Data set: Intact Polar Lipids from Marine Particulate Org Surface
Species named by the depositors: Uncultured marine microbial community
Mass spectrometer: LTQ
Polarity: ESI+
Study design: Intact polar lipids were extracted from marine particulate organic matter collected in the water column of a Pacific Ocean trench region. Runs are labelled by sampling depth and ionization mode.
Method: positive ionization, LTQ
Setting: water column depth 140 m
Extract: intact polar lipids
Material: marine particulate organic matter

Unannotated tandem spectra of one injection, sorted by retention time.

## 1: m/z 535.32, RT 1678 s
| m/z | rel. int. |
|---|---|
| 517.487 | 100 |
| 499.475 | 4 |
| 461.400 | 19 |
| 443.495 | 36 |
| 437.366 | 2 |
| 425.386 | 7 |
| 407.425 | 1 |
| 377.435 | 1 |
| 363.294 | 2 |
| 359.282 | 1 |
| 349.320 | 2 |
| 347.351 | 1 |
| 345.400 | 1 |
| 335.300 | 1 |
| 325.284 | 1 |
| 311.300 | 1 |
| 309.202 | 4 |
| 307.324 | 1 |
| 285.238 | 2 |
| 283.167 | 6 |
| 235.174 | 1 |
| 217.167 | 1 |

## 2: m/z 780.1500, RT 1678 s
| m/z | rel. int. |
|---|---|
| 763.419 | 6 |
| 762.696 | 2 |
| 761.759 | 2 |
| 760.942 | 1 |
| 748.633 | 1 |
| 745.562 | 14 |
| 744.938 | 4 |
| 727.329 | 2 |
| 709.333 | 1 |
| 554.098 | 2 |
| 537.402 | 4 |
| 536.464 | 2 |
| 535.227 | 32 |
| 519.332 | 60 |
| 517.390 | 2 |
| 511.247 | 100 |
| 509.300 | 2 |
| 461.121 | 1 |
| 437.163 | 6 |
| 327.005 | 1 |
| 309.287 | 29 |
| 303.165 | 4 |
| 285.177 | 89 |
| 283.262 | 1 |
| 235.116 | 3 |
| 217.212 | 1 |

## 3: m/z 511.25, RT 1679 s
| m/z | rel. int. |
|---|---|
| 493.262 | 7 |
| 475.150 | 4 |
| 437.275 | 2 |
| 369.189 | 1 |
| 327.275 | 11 |
| 285.240 | 100 |
| 265.052 | 13 |
| 246.831 | 1 |
| 229.213 | 38 |
| 211.090 | 49 |
| 209.060 | 2 |
| 190.971 | 12 |
| 183.101 | 3 |

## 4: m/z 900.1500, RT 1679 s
| m/z | rel. int. |
|---|---|
| 881.155 | 1 |
| 721.323 | 3 |
| 720.691 | 6 |
| 719.832 | 1 |
| 703.437 | 11 |
| 685.546 | 2 |
| 559.359 | 43 |
| 557.369 | 1 |
| 541.486 | 13 |
| 447.317 | 2 |
| 331.257 | 7 |
| 285.212 | 100 |
| 283.235 | 2 |
| 257.242 | 4 |

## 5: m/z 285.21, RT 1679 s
| m/z | rel. int. |
|---|---|
| 229.182 | 100 |
| 211.135 | 45 |
| 209.243 | 1 |
| 193.097 | 8 |
| 151.118 | 4 |
| 149.185 | 3 |
| 137.093 | 22 |
| 135.061 | 1 |
| 131.055 | 4 |
| 125.048 | 2 |
| 123.047 | 43 |
| 121.097 | 1 |
| 117.077 | 5 |
| 112.935 | 1 |
| 111.058 | 23 |
| 108.981 | 48 |
| 107.100 | 1 |
| 103.096 | 6 |
| 99.037 | 1 |
| 97.043 | 23 |
| 95.033 | 52 |
| 89.057 | 7 |
| 85.040 | 8 |
| 82.982 | 7 |
| 80.914 | 28 |
| 78.939 | 4 |

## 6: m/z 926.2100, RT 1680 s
| m/z | rel. int. |
|---|---|
| 746.227 | 2 |
| 745.257 | 9 |
| 744.474 | 8 |
| 728.354 | 8 |
| 727.386 | 22 |
| 709.404 | 3 |
| 691.368 | 1 |
| 585.389 | 3 |
| 584.405 | 36 |
| 583.400 | 100 |
| 566.489 | 9 |
| 565.418 | 23 |
| 509.413 | 3 |
| 499.454 | 1 |
| 492.448 | 4 |
| 491.335 | 11 |
| 474.405 | 1 |
| 473.389 | 3 |
| 471.380 | 3 |
| 337.230 | 1 |
| 336.204 | 2 |
| 335.267 | 9 |
| 331.203 | 4 |
| 311.200 | 3 |
| 310.244 | 12 |
| 309.202 | 79 |
| 307.208 | 2 |
| 257.210 | 2 |

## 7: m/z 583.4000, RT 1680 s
| m/z | rel. int. |
|---|---|
| 566.472 | 19 |
| 565.384 | 100 |
| 555.492 | 4 |
| 547.453 | 6 |
| 541.498 | 6 |
| 509.372 | 17 |
| 492.437 | 25 |
| 491.382 | 73 |
| 481.401 | 6 |
| 474.362 | 9 |
| 473.365 | 18 |
| 443.386 | 5 |
| 407.411 | 4 |
| 393.237 | 6 |
| 375.309 | 5 |
| 369.316 | 4 |
| 365.436 | 5 |
| 353.253 | 5 |
| 337.290 | 9 |
| 335.343 | 5 |
| 331.223 | 7 |
| 329.188 | 5 |
| 323.309 | 7 |
| 311.324 | 8 |
| 309.211 | 42 |
| 257.082 | 15 |
| 255.131 | 8 |
| 239.176 | 6 |

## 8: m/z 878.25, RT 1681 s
| m/z | rel. int. |
|---|---|
| 858.529 | 1 |
| 698.489 | 3 |
| 697.589 | 3 |
| 696.863 | 11 |
| 695.940 | 3 |
| 685.100 | 1 |
| 681.534 | 4 |
| 680.411 | 7 |
| 679.390 | 10 |
| 661.250 | 1 |
| 537.425 | 14 |
| 536.430 | 39 |
| 535.280 | 100 |
| 519.439 | 20 |
| 518.371 | 32 |
| 517.405 | 76 |
| 443.415 | 1 |
| 311.243 | 5 |
| 310.203 | 4 |
| 309.232 | 31 |
| 285.275 | 27 |
| 283.212 | 17 |

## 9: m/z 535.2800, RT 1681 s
| m/z | rel. int. |
|---|---|
| 518.406 | 20 |
| 517.400 | 100 |
| 499.489 | 4 |
| 462.434 | 4 |
| 461.373 | 17 |
| 444.371 | 9 |
| 443.350 | 31 |
| 437.367 | 1 |
| 426.392 | 2 |
| 425.497 | 5 |
| 419.426 | 2 |
| 405.241 | 1 |
| 377.329 | 1 |
| 363.385 | 3 |
| 349.314 | 2 |
| 335.267 | 2 |
| 325.121 | 2 |
| 320.250 | 1 |
| 311.222 | 1 |
| 309.257 | 6 |
| 285.281 | 2 |
| 283.233 | 5 |
| 235.203 | 2 |
| 233.129 | 1 |
| 217.277 | 2 |

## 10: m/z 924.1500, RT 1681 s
| m/z | rel. int. |
|---|---|
| 745.079 | 6 |
| 744.134 | 2 |
| 727.340 | 20 |
| 709.398 | 3 |
| 691.504 | 2 |
| 583.400 | 100 |
| 581.386 | 5 |
| 565.350 | 25 |
| 563.287 | 1 |
| 547.300 | 1 |
| 513.381 | 1 |
| 509.427 | 3 |
| 499.322 | 1 |
| 491.358 | 11 |
| 481.391 | 1 |
| 473.316 | 4 |
| 471.370 | 3 |
| 407.453 | 1 |
| 379.131 | 1 |
| 337.301 | 1 |
| 335.261 | 7 |
| 333.310 | 2 |
| 331.158 | 5 |
| 311.299 | 3 |
| 309.284 | 68 |
| 307.282 | 3 |
| 305.180 | 1 |
| 257.253 | 2 |

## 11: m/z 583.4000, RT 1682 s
| m/z | rel. int. |
|---|---|
| 565.418 | 100 |
| 555.425 | 5 |
| 547.322 | 6 |
| 541.405 | 6 |
| 527.500 | 7 |
| 509.486 | 37 |
| 491.384 | 88 |
| 481.385 | 6 |
| 473.396 | 24 |
| 467.297 | 9 |
| 463.397 | 7 |
| 445.475 | 5 |
| 431.310 | 5 |
| 429.386 | 8 |
| 409.334 | 5 |
| 367.236 | 6 |
| 335.287 | 5 |
| 331.287 | 11 |
| 317.165 | 5 |
| 311.319 | 8 |
| 309.285 | 56 |
| 257.148 | 11 |
| 255.233 | 6 |
| 241.140 | 5 |
| 239.168 | 9 |
| 229.254 | 6 |
| 213.094 | 6 |
| 199.060 | 5 |

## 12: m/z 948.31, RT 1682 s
| m/z | rel. int. |
|---|---|
| 768.847 | 7 |
| 768.066 | 8 |
| 767.168 | 13 |
| 766.442 | 10 |
| 751.503 | 18 |
| 750.505 | 26 |
| 749.342 | 27 |
| 733.338 | 6 |
| 607.475 | 100 |
| 606.394 | 50 |
| 605.411 | 71 |
| 589.378 | 13 |
| 588.411 | 10 |
| 587.345 | 12 |
| 515.321 | 5 |
| 514.392 | 5 |
| 513.427 | 7 |
| 497.406 | 5 |
| 495.304 | 6 |
| 493.354 | 5 |
| 387.269 | 6 |
| 359.227 | 9 |
| 335.334 | 8 |
| 333.234 | 44 |
| 332.197 | 17 |
| 331.200 | 54 |
| 305.203 | 15 |
| 257.134 | 5 |

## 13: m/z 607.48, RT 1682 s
| m/z | rel. int. |
|---|---|
| 589.412 | 100 |
| 588.377 | 46 |
| 515.404 | 99 |
| 514.360 | 49 |
| 497.530 | 34 |
| 486.461 | 19 |
| 479.339 | 24 |
| 469.485 | 36 |
| 468.569 | 24 |
| 379.419 | 20 |
| 378.094 | 24 |
| 361.327 | 21 |
| 358.686 | 23 |
| 333.169 | 90 |
| 332.332 | 27 |
| 331.213 | 77 |
| 327.987 | 22 |
| 305.146 | 27 |
| 279.257 | 20 |
| 269.138 | 25 |
| 267.036 | 23 |
| 257.173 | 30 |
| 251.188 | 21 |
| 240.272 | 22 |
| 231.218 | 28 |
| 225.129 | 20 |
| 215.058 | 29 |
| 213.195 | 34 |

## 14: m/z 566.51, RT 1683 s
| m/z | rel. int. |
|---|---|
| 549.384 | 33 |
| 548.383 | 100 |
| 454.302 | 2 |
| 453.340 | 7 |
| 436.335 | 11 |
| 435.333 | 42 |
| 371.051 | 3 |
| 341.276 | 2 |
| 340.117 | 2 |
| 323.267 | 3 |
| 322.244 | 16 |
| 228.180 | 1 |
| 209.103 | 4 |

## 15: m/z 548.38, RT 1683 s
| m/z | rel. int. |
|---|---|
| 531.439 | 1 |
| 530.347 | 6 |
| 453.371 | 1 |
| 452.441 | 4 |
| 436.432 | 21 |
| 435.362 | 100 |
| 417.296 | 4 |
| 341.329 | 3 |
| 340.318 | 4 |
| 339.266 | 7 |
| 323.289 | 7 |
| 322.266 | 38 |
| 321.247 | 7 |
| 228.202 | 2 |
| 226.133 | 2 |
| 210.191 | 2 |
| 209.194 | 11 |
| 208.235 | 1 |

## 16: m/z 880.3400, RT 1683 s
| m/z | rel. int. |
|---|---|
| 860.860 | 2 |
| 699.955 | 5 |
| 698.958 | 14 |
| 698.259 | 4 |
| 697.623 | 3 |
| 686.249 | 5 |
| 685.054 | 11 |
| 683.416 | 2 |
| 682.397 | 6 |
| 681.357 | 13 |
| 629.354 | 3 |
| 539.272 | 15 |
| 538.323 | 23 |
| 537.262 | 59 |
| 536.504 | 15 |
| 535.475 | 4 |
| 521.508 | 22 |
| 520.412 | 14 |
| 519.446 | 32 |
| 518.457 | 6 |
| 517.481 | 2 |
| 312.302 | 2 |
| 311.245 | 28 |
| 310.180 | 8 |
| 309.166 | 32 |
| 286.242 | 15 |
| 285.170 | 100 |
| 283.212 | 7 |

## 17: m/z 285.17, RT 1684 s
| m/z | rel. int. |
|---|---|
| 230.255 | 6 |
| 229.122 | 100 |
| 212.077 | 4 |
| 211.063 | 48 |
| 209.069 | 2 |
| 193.094 | 8 |
| 159.038 | 2 |
| 151.125 | 6 |
| 149.038 | 2 |
| 137.136 | 18 |
| 135.096 | 2 |
| 124.139 | 2 |
| 123.046 | 40 |
| 120.875 | 3 |
| 117.053 | 7 |
| 112.002 | 2 |
| 111.025 | 23 |
| 109.907 | 7 |
| 108.958 | 50 |
| 103.037 | 8 |
| 97.135 | 21 |
| 96.047 | 6 |
| 95.072 | 64 |
| 88.967 | 6 |
| 85.050 | 8 |
| 83.077 | 5 |
| 81.056 | 28 |
| 79.031 | 2 |

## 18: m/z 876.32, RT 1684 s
| m/z | rel. int. |
|---|---|
| 858.553 | 1 |
| 857.662 | 1 |
| 697.214 | 4 |
| 696.409 | 3 |
| 679.358 | 12 |
| 661.394 | 2 |
| 631.459 | 2 |
| 535.312 | 100 |
| 533.465 | 2 |
| 517.394 | 92 |
| 443.386 | 2 |
| 311.264 | 2 |
| 309.213 | 21 |
| 285.227 | 1 |
| 283.205 | 15 |

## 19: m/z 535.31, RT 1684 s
| m/z | rel. int. |
|---|---|
| 517.368 | 100 |
| 499.357 | 5 |
| 461.329 | 16 |
| 443.390 | 31 |
| 425.362 | 6 |
| 363.249 | 2 |
| 349.233 | 1 |
| 335.263 | 1 |
| 309.290 | 5 |
| 291.158 | 1 |
| 285.243 | 2 |
| 283.165 | 5 |
| 217.212 | 1 |

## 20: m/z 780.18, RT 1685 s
| m/z | rel. int. |
|---|---|
| 763.336 | 8 |
| 762.606 | 4 |
| 761.580 | 2 |
| 760.633 | 2 |
| 748.490 | 3 |
| 745.362 | 14 |
| 744.258 | 1 |
| 727.421 | 2 |
| 691.326 | 1 |
| 554.299 | 2 |
| 537.442 | 5 |
| 536.412 | 1 |
| 535.202 | 29 |
| 519.388 | 56 |
| 517.472 | 3 |
| 511.227 | 100 |
| 509.200 | 2 |
| 461.214 | 1 |
| 437.187 | 6 |
| 327.218 | 2 |
| 309.183 | 27 |
| 303.168 | 3 |
| 285.275 | 84 |
| 283.307 | 1 |
| 235.238 | 3 |
| 217.147 | 1 |

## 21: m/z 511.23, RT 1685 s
| m/z | rel. int. |
|---|---|
| 493.240 | 3 |
| 475.243 | 3 |
| 468.361 | 1 |
| 393.427 | 1 |
| 369.170 | 2 |
| 327.246 | 12 |
| 285.261 | 100 |
| 264.991 | 13 |
| 247.087 | 1 |
| 229.181 | 40 |
| 211.122 | 48 |
| 208.855 | 3 |
| 190.941 | 11 |

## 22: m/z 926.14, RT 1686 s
| m/z | rel. int. |
|---|---|
| 745.540 | 10 |
| 744.538 | 6 |
| 743.741 | 2 |
| 728.391 | 9 |
| 727.377 | 20 |
| 710.408 | 1 |
| 709.420 | 3 |
| 691.448 | 2 |
| 585.486 | 5 |
| 584.415 | 35 |
| 583.391 | 100 |
| 566.387 | 9 |
| 565.340 | 21 |
| 510.496 | 1 |
| 509.443 | 3 |
| 492.427 | 3 |
| 491.349 | 10 |
| 473.388 | 2 |
| 471.311 | 3 |
| 401.233 | 1 |
| 337.249 | 1 |
| 336.306 | 1 |
| 335.233 | 7 |
| 331.186 | 5 |
| 311.276 | 4 |
| 310.209 | 12 |
| 309.222 | 78 |
| 257.229 | 1 |

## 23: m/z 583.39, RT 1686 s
| m/z | rel. int. |
|---|---|
| 566.499 | 25 |
| 565.354 | 100 |
| 555.371 | 5 |
| 547.427 | 6 |
| 513.315 | 5 |
| 510.434 | 8 |
| 509.364 | 31 |
| 492.388 | 18 |
| 491.396 | 77 |
| 474.425 | 7 |
| 473.382 | 25 |
| 461.282 | 4 |
| 421.417 | 5 |
| 409.284 | 5 |
| 403.336 | 6 |
| 389.200 | 5 |
| 365.340 | 5 |
| 350.977 | 5 |
| 339.266 | 6 |
| 335.351 | 5 |
| 330.877 | 4 |
| 309.246 | 61 |
| 295.229 | 4 |
| 283.225 | 6 |
| 257.250 | 15 |
| 255.122 | 9 |
| 239.137 | 6 |
| 213.218 | 5 |

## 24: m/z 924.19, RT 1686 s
| m/z | rel. int. |
|---|---|
| 744.993 | 8 |
| 743.936 | 1 |
| 727.528 | 15 |
| 726.924 | 5 |
| 709.586 | 3 |
| 691.440 | 2 |
| 583.367 | 100 |
| 581.359 | 7 |
| 565.389 | 23 |
| 563.367 | 2 |
| 555.474 | 1 |
| 509.459 | 3 |
| 499.370 | 2 |
| 491.480 | 10 |
| 473.360 | 3 |
| 471.360 | 3 |
| 401.303 | 1 |
| 379.353 | 1 |
| 365.229 | 1 |
| 337.334 | 2 |
| 335.286 | 6 |
| 333.293 | 4 |
| 331.209 | 5 |
| 311.299 | 2 |
| 309.191 | 71 |
| 307.296 | 4 |
| 305.268 | 2 |
| 257.100 | 1 |

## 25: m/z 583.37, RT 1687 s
| m/z | rel. int. |
|---|---|
| 565.489 | 100 |
| 564.666 | 10 |
| 555.469 | 4 |
| 547.436 | 7 |
| 541.597 | 7 |
| 529.431 | 6 |
| 527.442 | 5 |
| 513.360 | 5 |
| 509.423 | 23 |
| 491.249 | 82 |
| 473.326 | 15 |
| 467.365 | 8 |
| 459.316 | 6 |
| 445.484 | 4 |
| 407.395 | 5 |
| 403.400 | 6 |
| 397.326 | 4 |
| 395.305 | 4 |
| 337.245 | 4 |
| 335.324 | 4 |
| 331.205 | 11 |
| 329.398 | 4 |
| 325.351 | 5 |
| 311.086 | 8 |
| 309.223 | 55 |
| 257.198 | 16 |
| 255.168 | 7 |
| 239.159 | 9 |

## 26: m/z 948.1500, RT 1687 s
| m/z | rel. int. |
|---|---|
| 928.638 | 4 |
| 884.128 | 3 |
| 768.330 | 6 |
| 767.255 | 13 |
| 766.260 | 9 |
| 751.346 | 5 |
| 750.355 | 21 |
| 749.349 | 32 |
| 737.475 | 3 |
| 731.497 | 5 |
| 725.808 | 3 |
| 607.491 | 16 |
| 606.416 | 43 |
| 605.413 | 100 |
| 589.526 | 3 |
| 588.481 | 8 |
| 587.423 | 18 |
| 531.348 | 3 |
| 514.475 | 8 |
| 513.393 | 9 |
| 495.533 | 4 |
| 493.303 | 4 |
| 333.304 | 12 |
| 332.204 | 13 |
| 331.124 | 71 |
| 329.240 | 4 |
| 305.327 | 3 |
| 257.207 | 3 |

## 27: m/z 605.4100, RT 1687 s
| m/z | rel. int. |
|---|---|
| 588.520 | 50 |
| 587.389 | 100 |
| 577.537 | 20 |
| 563.267 | 27 |
| 531.372 | 26 |
| 514.307 | 15 |
| 513.486 | 98 |
| 509.256 | 15 |
| 503.564 | 15 |
| 495.252 | 21 |
| 489.427 | 14 |
| 435.339 | 14 |
| 429.191 | 27 |
| 387.199 | 14 |
| 359.299 | 15 |
| 333.362 | 21 |
| 331.279 | 72 |
| 321.197 | 14 |
| 309.173 | 18 |
| 291.095 | 19 |
| 267.190 | 17 |
| 265.317 | 14 |
| 263.164 | 14 |
| 257.125 | 24 |
| 255.196 | 32 |
| 252.942 | 14 |
| 239.109 | 33 |
| 237.125 | 45 |

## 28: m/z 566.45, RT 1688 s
| m/z | rel. int. |
|---|---|
| 549.366 | 31 |
| 548.391 | 100 |
| 454.386 | 2 |
| 453.351 | 5 |
| 436.379 | 11 |
| 435.312 | 42 |
| 371.022 | 2 |
| 341.264 | 2 |
| 340.237 | 1 |
| 323.234 | 2 |
| 322.192 | 16 |
| 228.144 | 1 |
| 209.104 | 3 |

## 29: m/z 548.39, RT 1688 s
| m/z | rel. int. |
|---|---|
| 531.472 | 2 |
| 530.428 | 6 |
| 452.358 | 3 |
| 436.319 | 21 |
| 435.329 | 100 |
| 434.326 | 10 |
| 417.201 | 4 |
| 341.196 | 3 |
| 340.282 | 3 |
| 339.252 | 8 |
| 323.227 | 8 |
| 322.275 | 38 |
| 321.270 | 6 |
| 228.131 | 3 |
| 227.109 | 1 |
| 226.140 | 3 |
| 210.202 | 2 |
| 209.161 | 11 |

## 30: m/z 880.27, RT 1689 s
| m/z | rel. int. |
|---|---|
| 861.362 | 2 |
| 860.419 | 2 |
| 700.051 | 4 |
| 699.153 | 8 |
| 698.526 | 10 |
| 686.163 | 10 |
| 685.058 | 21 |
| 682.345 | 6 |
| 681.318 | 9 |
| 655.164 | 2 |
| 629.301 | 3 |
| 539.363 | 16 |
| 538.388 | 19 |
| 537.233 | 60 |
| 536.383 | 9 |
| 535.531 | 4 |
| 521.481 | 23 |
| 520.429 | 14 |
| 519.432 | 32 |
| 518.544 | 4 |
| 517.378 | 2 |
| 312.322 | 2 |
| 311.221 | 33 |
| 310.246 | 7 |
| 309.222 | 31 |
| 286.287 | 11 |
| 285.165 | 100 |
| 283.198 | 7 |

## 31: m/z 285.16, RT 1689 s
| m/z | rel. int. |
|---|---|
| 230.016 | 9 |
| 229.102 | 100 |
| 212.238 | 3 |
| 211.102 | 39 |
| 209.207 | 2 |
| 193.083 | 5 |
| 151.179 | 3 |
| 145.162 | 3 |
| 137.075 | 16 |
| 131.039 | 2 |
| 124.085 | 4 |
| 122.955 | 35 |
| 117.032 | 5 |
| 111.017 | 26 |
| 109.063 | 50 |
| 107.058 | 2 |
| 103.005 | 4 |
| 97.121 | 20 |
| 96.042 | 3 |
| 94.939 | 42 |
| 93.118 | 2 |
| 91.032 | 2 |
| 88.992 | 6 |
| 85.086 | 6 |
| 83.025 | 5 |
| 82.030 | 2 |
| 80.919 | 20 |
| 78.984 | 7 |

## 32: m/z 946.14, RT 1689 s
| m/z | rel. int. |
|---|---|
| 927.707 | 4 |
| 926.606 | 4 |
| 767.139 | 10 |
| 765.875 | 5 |
| 749.344 | 42 |
| 731.473 | 5 |
| 713.329 | 3 |
| 605.371 | 100 |
| 587.488 | 17 |
| 577.413 | 2 |
| 535.293 | 2 |
| 531.406 | 3 |
| 523.434 | 2 |
| 513.406 | 11 |
| 495.402 | 7 |
| 493.335 | 6 |
| 475.320 | 2 |
| 443.306 | 2 |
| 429.260 | 2 |
| 401.142 | 2 |
| 399.354 | 2 |
| 349.242 | 2 |
| 345.308 | 2 |
| 335.213 | 2 |
| 333.331 | 6 |
| 331.212 | 52 |
| 329.306 | 4 |
| 257.160 | 2 |

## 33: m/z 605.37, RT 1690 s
| m/z | rel. int. |
|---|---|
| 587.441 | 100 |
| 577.477 | 12 |
| 513.481 | 83 |
| 495.301 | 29 |
| 485.680 | 16 |
| 481.308 | 12 |
| 443.464 | 14 |
| 439.403 | 13 |
| 425.387 | 14 |
| 417.436 | 21 |
| 403.273 | 18 |
| 401.316 | 19 |
| 387.396 | 13 |
| 349.260 | 12 |
| 347.165 | 18 |
| 345.269 | 24 |
| 331.228 | 27 |
| 329.261 | 15 |
| 277.308 | 19 |
| 275.165 | 15 |
| 257.146 | 27 |
| 255.126 | 12 |
| 251.219 | 14 |
| 249.290 | 18 |
| 213.108 | 23 |
| 211.073 | 12 |
| 195.201 | 14 |
| 183.146 | 38 |

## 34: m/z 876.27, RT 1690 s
| m/z | rel. int. |
|---|---|
| 858.368 | 2 |
| 857.409 | 2 |
| 856.600 | 2 |
| 697.316 | 3 |
| 696.527 | 4 |
| 679.325 | 13 |
| 661.317 | 2 |
| 631.582 | 2 |
| 577.471 | 1 |
| 535.548 | 86 |
| 534.911 | 28 |
| 533.444 | 8 |
| 517.392 | 100 |
| 515.462 | 2 |
| 461.423 | 1 |
| 443.416 | 2 |
| 425.404 | 1 |
| 311.224 | 3 |
| 309.218 | 24 |
| 285.102 | 2 |
| 283.248 | 15 |

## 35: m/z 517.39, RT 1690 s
| m/z | rel. int. |
|---|---|
| 499.404 | 20 |
| 461.395 | 100 |
| 443.346 | 87 |
| 433.140 | 6 |
| 431.313 | 6 |
| 425.335 | 40 |
| 419.317 | 6 |
| 415.336 | 6 |
| 405.427 | 7 |
| 363.286 | 6 |
| 359.363 | 4 |
| 355.407 | 4 |
| 343.326 | 7 |
| 341.336 | 5 |
| 335.311 | 6 |
| 313.339 | 8 |
| 311.352 | 6 |
| 307.054 | 4 |
| 305.228 | 4 |
| 293.346 | 4 |
| 291.212 | 6 |
| 283.202 | 7 |
| 259.280 | 5 |
| 243.126 | 7 |
| 235.049 | 7 |
| 233.025 | 6 |
| 215.216 | 6 |
| 149.066 | 4 |

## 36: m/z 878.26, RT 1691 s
| m/z | rel. int. |
|---|---|
| 861.097 | 1 |
| 859.747 | 2 |
| 858.730 | 3 |
| 698.819 | 3 |
| 697.943 | 4 |
| 696.858 | 15 |
| 695.684 | 2 |
| 685.078 | 5 |
| 681.447 | 4 |
| 680.370 | 6 |
| 679.289 | 14 |
| 577.501 | 1 |
| 537.352 | 17 |
| 536.424 | 46 |
| 535.362 | 100 |
| 534.711 | 12 |
| 533.206 | 1 |
| 519.464 | 17 |
| 518.399 | 34 |
| 517.422 | 80 |
| 444.944 | 1 |
| 379.353 | 1 |
| 311.328 | 6 |
| 310.263 | 5 |
| 309.227 | 33 |
| 285.301 | 27 |
| 284.327 | 5 |
| 283.186 | 16 |

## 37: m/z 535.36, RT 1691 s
| m/z | rel. int. |
|---|---|
| 518.448 | 27 |
| 517.378 | 100 |
| 500.561 | 1 |
| 499.381 | 5 |
| 462.418 | 6 |
| 461.368 | 19 |
| 444.352 | 10 |
| 443.343 | 25 |
| 425.309 | 4 |
| 419.363 | 2 |
| 405.326 | 1 |
| 395.438 | 1 |
| 363.386 | 2 |
| 349.398 | 1 |
| 345.387 | 1 |
| 325.343 | 1 |
| 317.331 | 1 |
| 310.208 | 1 |
| 309.338 | 8 |
| 290.951 | 1 |
| 285.278 | 1 |
| 283.180 | 6 |
| 265.226 | 1 |
| 235.226 | 1 |
| 217.127 | 2 |

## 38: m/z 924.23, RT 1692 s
| m/z | rel. int. |
|---|---|
| 745.401 | 4 |
| 744.680 | 5 |
| 743.608 | 2 |
| 742.470 | 1 |
| 727.403 | 18 |
| 726.414 | 2 |
| 725.214 | 2 |
| 709.354 | 3 |
| 686.088 | 3 |
| 583.374 | 100 |
| 581.346 | 8 |
| 565.358 | 20 |
| 564.536 | 1 |
| 563.560 | 2 |
| 541.528 | 2 |
| 509.475 | 4 |
| 499.242 | 1 |
| 491.439 | 9 |
| 473.307 | 3 |
| 471.229 | 4 |
| 335.256 | 7 |
| 333.257 | 3 |
| 331.251 | 4 |
| 311.330 | 2 |
| 309.195 | 63 |
| 307.087 | 5 |
| 305.261 | 2 |
| 257.135 | 2 |

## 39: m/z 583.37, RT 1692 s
| m/z | rel. int. |
|---|---|
| 565.454 | 100 |
| 564.792 | 10 |
| 555.377 | 5 |
| 547.444 | 9 |
| 541.549 | 7 |
| 527.461 | 7 |
| 513.240 | 8 |
| 509.404 | 21 |
| 499.333 | 5 |
| 491.437 | 75 |
| 473.393 | 13 |
| 445.463 | 5 |
| 407.284 | 5 |
| 389.290 | 5 |
| 331.198 | 8 |
| 325.293 | 5 |
| 323.211 | 6 |
| 311.258 | 7 |
| 309.317 | 55 |
| 307.262 | 5 |
| 295.180 | 6 |
| 291.187 | 5 |
| 257.145 | 15 |
| 255.134 | 5 |
| 241.204 | 5 |
| 239.136 | 11 |
| 225.112 | 5 |
| 213.144 | 5 |

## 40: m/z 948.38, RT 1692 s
| m/z | rel. int. |
|---|---|
| 884.015 | 6 |
| 769.272 | 8 |
| 768.105 | 15 |
| 766.931 | 17 |
| 751.362 | 19 |
| 750.409 | 33 |
| 749.414 | 27 |
| 737.349 | 7 |
| 719.711 | 7 |
| 615.367 | 11 |
| 607.470 | 100 |
| 606.474 | 82 |
| 605.385 | 100 |
| 589.489 | 15 |
| 588.345 | 15 |
| 587.368 | 17 |
| 515.494 | 9 |
| 514.396 | 7 |
| 513.371 | 10 |
| 495.351 | 8 |
| 493.103 | 7 |
| 359.195 | 11 |
| 335.284 | 7 |
| 333.222 | 44 |
| 332.225 | 28 |
| 331.184 | 72 |
| 329.253 | 6 |
| 305.296 | 13 |

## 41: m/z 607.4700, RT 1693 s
| m/z | rel. int. |
|---|---|
| 589.467 | 34 |
| 588.451 | 100 |
| 551.524 | 22 |
| 533.528 | 47 |
| 523.320 | 27 |
| 515.517 | 44 |
| 514.195 | 62 |
| 496.662 | 39 |
| 468.697 | 19 |
| 449.494 | 34 |
| 445.490 | 18 |
| 443.323 | 22 |
| 430.271 | 21 |
| 428.309 | 19 |
| 405.471 | 22 |
| 392.467 | 17 |
| 361.300 | 21 |
| 348.175 | 26 |
| 335.276 | 22 |
| 333.290 | 62 |
| 332.305 | 38 |
| 331.257 | 52 |
| 309.151 | 24 |
| 285.304 | 18 |
| 265.149 | 22 |
| 259.254 | 24 |
| 242.116 | 18 |
| 241.301 | 20 |

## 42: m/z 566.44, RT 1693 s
| m/z | rel. int. |
|---|---|
| 549.430 | 30 |
| 548.372 | 100 |
| 454.382 | 2 |
| 453.322 | 6 |
| 436.326 | 10 |
| 435.336 | 39 |
| 371.106 | 2 |
| 341.255 | 2 |
| 340.301 | 2 |
| 323.320 | 3 |
| 322.242 | 17 |
| 228.209 | 2 |
| 209.223 | 4 |

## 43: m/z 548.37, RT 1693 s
| m/z | rel. int. |
|---|---|
| 531.453 | 2 |
| 530.361 | 5 |
| 453.418 | 1 |
| 452.333 | 4 |
| 436.355 | 16 |
| 435.344 | 100 |
| 434.358 | 9 |
| 417.280 | 4 |
| 341.324 | 3 |
| 340.273 | 3 |
| 339.306 | 7 |
| 323.216 | 6 |
| 322.240 | 38 |
| 321.261 | 6 |
| 228.196 | 3 |
| 227.185 | 2 |
| 226.187 | 2 |
| 210.101 | 2 |
| 209.102 | 11 |

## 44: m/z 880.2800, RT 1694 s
| m/z | rel. int. |
|---|---|
| 862.460 | 2 |
| 860.798 | 3 |
| 700.112 | 3 |
| 698.942 | 15 |
| 697.982 | 3 |
| 687.081 | 2 |
| 686.074 | 21 |
| 685.063 | 41 |
| 682.371 | 5 |
| 681.369 | 11 |
| 629.273 | 3 |
| 539.310 | 15 |
| 538.384 | 21 |
| 537.264 | 62 |
| 536.301 | 7 |
| 535.400 | 4 |
| 521.469 | 24 |
| 520.396 | 15 |
| 519.432 | 27 |
| 518.658 | 7 |
| 517.509 | 2 |
| 312.309 | 2 |
| 311.250 | 30 |
| 310.263 | 9 |
| 309.245 | 31 |
| 286.223 | 16 |
| 285.154 | 100 |
| 283.246 | 11 |

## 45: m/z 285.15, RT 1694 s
| m/z | rel. int. |
|---|---|
| 229.987 | 9 |
| 229.151 | 100 |
| 212.187 | 10 |
| 211.091 | 31 |
| 209.168 | 2 |
| 193.111 | 14 |
| 192.171 | 4 |
| 191.183 | 2 |
| 151.082 | 5 |
| 138.047 | 2 |
| 137.061 | 27 |
| 131.038 | 4 |
| 124.136 | 3 |
| 123.078 | 35 |
| 121.069 | 2 |
| 116.926 | 5 |
| 111.014 | 20 |
| 109.091 | 52 |
| 102.903 | 11 |
| 98.957 | 4 |
| 97.025 | 19 |
| 96.090 | 3 |
| 95.018 | 49 |
| 88.972 | 4 |
| 84.967 | 8 |
| 83.020 | 8 |
| 81.022 | 31 |
| 79.070 | 4 |

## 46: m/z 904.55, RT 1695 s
| m/z | rel. int. |
|---|---|
| 888.511 | 18 |
| 887.377 | 100 |
| 843.297 | 5 |
| 799.478 | 3 |
| 722.727 | 4 |
| 706.404 | 3 |
| 705.434 | 5 |
| 635.350 | 7 |
| 631.315 | 8 |
| 563.403 | 21 |
| 562.416 | 27 |
| 561.341 | 39 |
| 545.516 | 11 |
| 544.416 | 6 |
| 543.364 | 11 |
| 441.229 | 3 |
| 397.201 | 3 |
| 385.073 | 10 |
| 353.242 | 4 |
| 341.186 | 7 |
| 335.237 | 4 |
| 333.200 | 5 |
| 314.285 | 6 |
| 313.321 | 29 |
| 309.168 | 5 |
| 286.223 | 9 |
| 285.164 | 32 |
| 265.147 | 3 |

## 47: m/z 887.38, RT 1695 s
| m/z | rel. int. |
|---|---|
| 869.541 | 35 |
| 868.620 | 46 |
| 867.417 | 18 |
| 850.834 | 20 |
| 844.071 | 20 |
| 843.143 | 87 |
| 827.817 | 12 |
| 825.414 | 27 |
| 799.284 | 62 |
| 781.050 | 28 |
| 711.017 | 16 |
| 660.826 | 12 |
| 649.025 | 15 |
| 635.294 | 48 |
| 623.542 | 15 |
| 604.899 | 25 |
| 603.417 | 11 |
| 591.295 | 12 |
| 547.294 | 20 |
| 528.956 | 13 |
| 441.021 | 11 |
| 397.200 | 72 |
| 385.319 | 100 |
| 353.192 | 73 |
| 341.219 | 87 |
| 309.108 | 36 |
| 288.318 | 13 |
| 265.131 | 32 |

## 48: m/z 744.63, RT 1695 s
| m/z | rel. int. |
|---|---|
| 727.384 | 20 |
| 726.456 | 22 |
| 725.483 | 21 |
| 709.239 | 7 |
| 708.294 | 28 |
| 691.362 | 22 |
| 690.380 | 100 |
| 673.426 | 18 |
| 672.354 | 62 |
| 655.522 | 7 |
| 654.370 | 15 |
| 644.079 | 9 |
| 641.197 | 9 |
| 640.373 | 16 |
| 626.342 | 11 |
| 624.943 | 7 |
| 618.387 | 10 |
| 603.624 | 19 |
| 589.343 | 9 |
| 562.693 | 8 |
| 544.238 | 13 |
| 533.092 | 13 |
| 515.179 | 8 |
| 510.332 | 10 |
| 404.278 | 7 |
| 360.057 | 7 |
| 299.070 | 8 |
| 285.224 | 8 |

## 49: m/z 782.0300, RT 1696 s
| m/z | rel. int. |
|---|---|
| 765.292 | 5 |
| 764.358 | 5 |
| 763.254 | 13 |
| 750.562 | 38 |
| 749.677 | 4 |
| 748.578 | 6 |
| 747.425 | 3 |
| 746.354 | 5 |
| 745.364 | 7 |
| 554.360 | 2 |
| 539.509 | 3 |
| 537.257 | 12 |
| 536.268 | 5 |
| 535.232 | 16 |
| 521.478 | 20 |
| 520.490 | 12 |
| 519.410 | 28 |
| 513.311 | 5 |
| 512.263 | 15 |
| 511.271 | 100 |
| 502.416 | 2 |
| 437.242 | 5 |
| 311.255 | 14 |
| 310.284 | 3 |
| 309.249 | 19 |
| 303.092 | 2 |
| 286.258 | 9 |
| 285.213 | 80 |

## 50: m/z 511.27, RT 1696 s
| m/z | rel. int. |
|---|---|
| 494.349 | 2 |
| 493.214 | 7 |
| 475.332 | 2 |
| 436.920 | 3 |
| 393.363 | 1 |
| 369.339 | 2 |
| 328.285 | 2 |
| 327.277 | 12 |
| 286.318 | 10 |
| 285.232 | 100 |
| 265.073 | 10 |
| 230.175 | 3 |
| 229.133 | 51 |
| 212.174 | 5 |
| 211.098 | 49 |
| 209.074 | 5 |
| 193.041 | 2 |
| 191.010 | 13 |
| 183.142 | 2 |
| 164.944 | 1 |

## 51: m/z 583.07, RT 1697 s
| m/z | rel. int. |
|---|---|
| 567.215 | 10 |
| 566.318 | 20 |
| 565.274 | 52 |
| 564.411 | 42 |
| 563.630 | 14 |
| 555.236 | 21 |
| 554.204 | 23 |
| 552.121 | 16 |
| 551.129 | 47 |
| 550.167 | 75 |
| 540.243 | 18 |
| 539.297 | 60 |
| 538.230 | 100 |
| 537.149 | 13 |
| 536.241 | 11 |
| 524.298 | 16 |
| 523.283 | 19 |
| 522.272 | 13 |
| 521.252 | 11 |
| 510.269 | 13 |
| 509.258 | 10 |
| 508.079 | 12 |
| 507.125 | 20 |
| 506.054 | 27 |
| 496.285 | 9 |
| 493.822 | 8 |
| 491.486 | 16 |
| 479.200 | 14 |
